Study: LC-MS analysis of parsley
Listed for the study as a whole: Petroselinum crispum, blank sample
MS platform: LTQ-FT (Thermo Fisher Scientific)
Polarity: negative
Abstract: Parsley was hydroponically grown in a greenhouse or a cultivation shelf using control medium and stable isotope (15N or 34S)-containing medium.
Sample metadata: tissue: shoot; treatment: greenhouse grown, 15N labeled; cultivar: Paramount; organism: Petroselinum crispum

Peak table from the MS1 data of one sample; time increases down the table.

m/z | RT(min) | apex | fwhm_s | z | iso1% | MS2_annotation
1335.3606 | 56.65 | 1.3e5 | 16 | 1 | 62 |
1231.3465 | 56.68 | 1.0e7 | 18 | 1 | 65 |
1087.3111 | 56.68 | 7.2e5 | 16 | 1 | 57 |
1235.3617 | 56.68 | 1.3e5 | 21 | - | - |
616.1611 | 56.68 | 1.1e5 | 22 | - | - |
469.1512 | 56.72 | 2.1e5 | 54 | - | - |
557.1129 | 56.72 | 1.0e5 | 39 | - | - |
471.1304 | 56.76 | 7.3e5 | 38 | 1 | 25 |
1173.3052 | 56.79 | 8.7e6 | 11 | 1 | 61 |
1029.2693 | 56.79 | 1.2e6 | 18 | 1 | 55 |
1423.3615 | 56.82 | 1.1e5 | 11 | 2 | 158 |
349.0934 | 56.87 | 1.4e5 | 33 | - | - |
959.3205 | 56.87 | 1.0e5 | 14 | 1 | 48 |
514.1441 | 56.99 | 1.4e6 | 35 | 1 | 10 |
1116.2217 | 56.99 | 1.9e5 | 31 | 1 | 58 |
558.1224 | 56.99 | 1.4e5 | 24 | 1 | 12 |
1115.2638 | 57.03 | 2.7e7 | 27 | 1 | 58 |
557.1297 | 57.07 | 2.1e7 | 33 | 1 | 25 |
1115.3187 | 57.07 | 1.0e5 | 27 | - | - |
513.1402 | 57.13 | 5.7e6 | 35 | - | - |
1394.3389 | 57.13 | 5.4e5 | 24 | 2 | 157 |
1115.2173 | 57.13 | 4.4e5 | 25 | - | - |
1115.1942 | 57.16 | 1.9e5 | 25 | - | - |
1115.7709 | 57.16 | 1.7e5 | 24 | 1 | 39 |
831.2343 | 57.47 | 3.0e5 | 15 | 1 | 39 |
925.4799 | 58.18 | 1.2e5 | 13 | 1 | 47 |
471.1292 | 58.57 | 8.8e5 | 22 | 1 | 22 |
943.2659 | 58.57 | 1.1e5 | 17 | 1 | 47 |
733.1966 | 58.69 | 9.2e5 | 17 | 1 | 34 |
689.2074 | 58.69 | 4.3e5 | 17 | 1 | 30 |
513.1402 | 58.86 | 2.6e5 | 28 | 1 | 23 |
615.1708 | 59.20 | 6.7e5 | 23 | 1 | 28 |
649.1406 | 59.24 | 1.6e5 | 20 | 1 | 26 |
605.1514 | 59.24 | 1.1e5 | 20 | 1 | 23 |
933.3180 | 59.29 | 1.6e5 | 16 | 1 | 47 |
979.3238 | 59.29 | 1.1e5 | 16 | 1 | 46 |
689.2079 | 59.42 | 1.1e5 | 19 | 1 | 31 |
981.3039 | 59.79 | 1.3e5 | 16 | 1 | 53 |
513.1398 | 59.87 | 6.1e5 | 26 | 1 | 25 |
557.1294 | 59.87 | 4.6e5 | 29 | 1 | 26 |
1029.2659 | 60.49 | 2.2e5 | 83 | 1 | 55 |
1115.2622 | 60.81 | 2.8e5 | 97 | 1 | 54 |
649.1403 | 63.50 | 1.4e5 | 17 | 1 | 25 |
605.1509 | 63.50 | 1.1e5 | 17 | 1 | 25 |
927.4413 | 64.23 | 3.4e5 | 14 | 1 | 44 |
1005.4738 | 64.32 | 1.1e5 | 32 | 1 | 45 |
693.3320 | 65.54 | 2.5e5 | 17 | 1 | 30 |
605.1507 | 69.99 | 1.2e5 | 15 | 1 | 27 |
649.1402 | 69.99 | 1.2e5 | 15 | 1 | 25 |
605.1506 | 70.83 | 2.0e5 | 12 | 1 | 26 |
649.1400 | 70.83 | 1.7e5 | 12 | 1 | 29 |
721.3638 | 72.08 | 1.1e6 | 17 | 1 | 36 |
675.3589 | 72.08 | 2.9e5 | 20 | 1 | 33 |
531.2805 | 73.27 | 5.8e5 | 18 | 1 | 26 |
485.2756 | 73.27 | 1.0e5 | 18 | 1 | 22 |
251.0712 | 73.56 | 2.7e6 | 24 | 1 | 9 |
251.0713 | 73.93 | 4.7e5 | 10 | - | - |
293.1758 | 74.01 | 1.3e5 | 7 | - | - |
293.1757 | 74.18 | 3.6e5 | 18 | 1 | 12 |
727.2381 | 75.87 | 1.1e6 | 19 | 1 | 42 |
723.3793 | 76.35 | 2.6e5 | 18 | 1 | 33 |
563.3115 | 76.64 | 2.4e5 | 24 | 1 | 27 |
477.2747 | 78.35 | 4.2e5 | 20 | 1 | 22 |
699.3797 | 79.48 | 8.0e5 | 23 | 1 | 33 |
653.3747 | 79.48 | 2.8e5 | 20 | 1 | 29 |
477.2750 | 79.66 | 5.4e5 | 20 | 1 | 22 |
565.3272 | 80.50 | 5.6e5 | 23 | 1 | 27 |
559.3120 | 81.10 | 3.6e5 | 20 | 1 | 29 |
699.3797 | 81.35 | 1.1e5 | 21 | 1 | 27 |
565.3271 | 81.98 | 9.9e5 | 23 | 1 | 28 |
505.3066 | 81.98 | 1.1e5 | 23 | 1 | 21 |
485.2825 | 82.21 | 1.1e5 | 126 | 1 | 25 |
709.2277 | 82.34 | 1.0e5 | 19 | 1 | 35 |
431.2434 | 83.08 | 1.3e6 | 26 | 1 | 22 |
453.2749 | 83.50 | 6.7e5 | 25 | 1 | 18 |
431.2436 | 83.91 | 2.1e5 | 26 | 1 | 23 |
541.3272 | 86.97 | 8.4e5 | 31 | 1 | 25 |
481.3066 | 86.97 | 1.0e5 | 28 | 1 | 19 |
605.1508 | 87.54 | 1.6e5 | 14 | 1 | 24 |
915.4942 | 91.97 | 1.1e5 | 48 | 1 | 49 |
869.4891 | 91.97 | 1.1e5 | 60 | 1 | 45 |
605.1511 | 94.50 | 1.1e5 | 20 | 1 | 23 |
679.4057 | 95.17 | 8.3e5 | 38 | 1 | 39 |
725.4116 | 95.37 | 5.0e5 | 29 | 1 | 41 |
737.4105 | 95.90 | 2.4e5 | 20 | 1 | 42 |
919.5200 | 99.42 | 1.6e5 | 25 | 1 | 56 |
821.4686 | 100.16 | 2.0e5 | 13 | 1 | 43 |
707.4372 | 100.63 | 2.4e5 | 23 | 1 | 37 |
753.4421 | 100.71 | 3.3e5 | 20 | 1 | 41 |
765.4430 | 100.92 | 1.0e5 | 15 | 1 | 38 |
807.4896 | 101.59 | 2.4e5 | 13 | 1 | 46 |
953.5464 | 104.42 | 8.0e5 | 21 | 1 | 53 |
605.1502 | 105.10 | 8.8e5 | 15 | 1 | 27 |
703.0592 | 105.10 | 1.7e5 | 10 | 1 | 26 | C19H22F3N2O23-
